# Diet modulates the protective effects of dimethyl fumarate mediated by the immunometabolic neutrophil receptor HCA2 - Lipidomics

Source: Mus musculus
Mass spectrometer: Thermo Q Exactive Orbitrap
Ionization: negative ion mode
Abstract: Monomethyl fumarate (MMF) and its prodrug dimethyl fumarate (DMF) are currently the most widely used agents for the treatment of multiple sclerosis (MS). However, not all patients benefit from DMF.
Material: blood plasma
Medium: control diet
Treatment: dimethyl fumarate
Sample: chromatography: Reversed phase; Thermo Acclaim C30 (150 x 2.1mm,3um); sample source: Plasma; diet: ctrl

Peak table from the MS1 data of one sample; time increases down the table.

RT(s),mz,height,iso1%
638,1484.1028,3.8e5,-
638,1555.1264,3.7e5,71
638,796.5455,3.4e5,-
638,1647.1518,3.2e5,-
638,1603.1698,2.9e5,-
638,2381.6912,1.6e5,-
638,281.2481,1.0e5,-
642,2459.6938,7.6e5,-
642,361.1633,4.2e5,25
642,2529.6825,3.8e5,45
642,1770.1193,3.0e5,-
642,934.5342,1.9e5,-
642,1661.1548,1.8e5,-
642,838.5573,1.3e5,-
645,2374.7397,6.3e5,-
645,1726.1451,4.5e5,-
645,2442.7257,4.2e5,93
645,2419.7245,4.1e5,54
645,2485.7134,2.3e5,-
645,1795.1327,1.7e5,-
649,2400.7473,5.0e5,-
649,858.5240,4.4e5,-
649,2468.7383,2.8e5,-
653,2491.7413,5.9e5,135
653,1678.2024,5.6e5,115
653,795.5164,5.0e5,-
653,274.9807,4.3e5,-
653,796.5238,4.2e5,-
653,1610.1381,3.8e5,59
653,1589.1519,3.6e5,-
653,2409.7056,3.3e5,176
653,2517.7572,2.9e5,-
653,985.5548,1.6e5,-
653,2464.7409,1.6e5,-
657,2609.7379,6.3e5,136
657,936.5973,5.4e5,-
657,1654.1558,4.2e5,85
657,700.5285,3.8e5,-
657,2499.7803,3.8e5,116
657,1681.1750,2.6e5,-
